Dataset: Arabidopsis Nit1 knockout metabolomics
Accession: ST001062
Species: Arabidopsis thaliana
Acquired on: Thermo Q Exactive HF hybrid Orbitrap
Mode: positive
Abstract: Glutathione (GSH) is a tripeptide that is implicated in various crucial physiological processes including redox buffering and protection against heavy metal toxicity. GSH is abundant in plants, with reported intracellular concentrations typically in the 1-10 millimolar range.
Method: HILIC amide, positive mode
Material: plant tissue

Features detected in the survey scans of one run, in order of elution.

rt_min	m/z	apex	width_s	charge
6.40	619.2771	4.5e6	4	1
6.40	218.0460	3.5e6	13	1
6.40	255.1126	2.8e6	8	-
6.40	395.1321	2.1e6	2	1
6.40	84.0446	1.5e6	3	-
6.40	379.1581	1.4e6	2	1
6.40	158.0814	1.4e6	17	1
6.40	378.2063	1.3e6	3	1
6.40	156.1134	1.3e6	15	-
6.40	195.1232	1.2e6	3	-
6.40	402.2340	1.1e6	2	1
6.41	150.1127	4.9e6	4	1
6.42	352.1608	7.1e6	3	1
6.42	162.0763	1.2e6	3	-
6.42	185.1400	9.6e5	3	-
6.42	362.0850	9.0e5	2	-
6.42	385.1070	1.4e6	2	1
6.42	207.0693	1.4e6	3	-
6.42	373.0901	8.8e5	2	-
6.43	611.1615	1.8e6	4	1
6.43	116.0708	1.2e6	4	-
6.44	482.2240	3.8e6	6	1
6.44	358.1502	3.5e6	4	1
6.44	502.1715	2.2e6	3	1
6.44	379.0797	8.2e5	4	1
6.45	116.1071	1.6e6	2	-
6.46	76.0758	6.5e6	4	1
6.46	391.0911	1.7e6	3	1
6.46	361.0901	1.0e6	3	-
6.46	375.1169	1.0e6	2	1
6.46	443.1602	3.4e6	3	1
6.47	231.1707	2.1e6	3	1
6.48	84.0446	1.6e6	6	-
6.49	465.0970	1.3e6	3	1
6.49	230.1867	1.4e6	3	1
6.49	146.1178	8.7e5	4	-
6.50	359.2186	1.2e6	2	1
6.50	63.5390	8.4e5	3	-
6.50	255.1586	8.2e5	3	-
6.51	288.1083	4.0e6	3	1
6.51	174.1128	8.8e5	4	-
6.52	88.0759	6.7e6	6	-
6.52	146.0636	5.6e6	6	-
6.52	146.1654	5.3e6	5	1
6.52	177.1059	1.3e6	4	-
6.52	490.2291	1.1e6	3	1
6.52	511.1587	1.0e6	3	1
6.52	518.2606	8.7e5	3	1
6.52	495.1844	8.6e5	2	1
6.53	203.2234	6.4e6	3	1
6.54	358.2077	6.1e6	2	1
6.54	330.1763	4.3e6	3	1
6.54	335.1317	4.0e6	2	1
6.54	391.0908	4.0e6	2	1
6.54	351.1058	2.8e6	2	1
6.54	151.0967	1.4e6	3	1
6.54	375.1170	1.3e6	2	-
6.54	90.0664	9.2e5	2	-
6.55	158.0272	4.5e6	14	-
6.55	160.1334	1.6e6	5	-
6.55	90.0915	1.1e6	1	-
6.55	313.1499	8.7e5	3	1
6.56	118.0653	2.1e6	16	1
6.56	129.0660	1.1e6	3	-
6.56	441.1792	1.1e6	2	-
6.56	88.2817	9.6e5	2	-
6.56	442.2190	8.6e5	2	-
6.56	411.1882	8.2e5	3	-
6.57	539.1770	4.4e6	2	1
6.57	90.0915	3.6e6	2	1
6.57	700.2825	1.8e6	2	1
6.57	532.0751	1.0e6	3	1
6.57	356.1455	9.2e5	2	-
6.58	184.1157	7.4e6	3	1
6.58	381.1405	6.9e6	3	1
6.58	185.1235	4.2e6	3	1
6.58	234.0984	4.0e6	3	1
6.58	138.1279	4.0e6	3	1
6.58	136.1123	3.9e6	2	1
6.58	103.5383	2.5e6	3	-
6.58	103.5405	1.7e6	3	-
6.58	170.1000	1.6e6	2	1
6.58	63.0258	1.5e6	3	-
6.58	134.0966	1.4e6	2	-
6.58	110.0966	1.4e6	2	-
6.58	213.0908	1.2e6	3	-
6.58	63.0269	1.2e6	2	-
6.58	202.1263	7.1e6	10	1
6.58	118.0864	3.8e6	7	1
6.58	358.1140	1.7e6	7	1
6.58	436.1439	9.3e5	3	1
6.58	382.1727	9.2e5	2	-
6.58	352.1033	9.1e5	2	-
6.58	323.1243	8.5e5	3	-
6.58	159.1130	8.4e5	2	-
6.58	92.0370	8.4e5	3	-
6.59	129.1024	1.2e6	4	-
6.59	160.0970	9.3e5	3	-
6.60	100.0759	6.2e6	6	-
6.62	443.2983	7.6e6	2	1
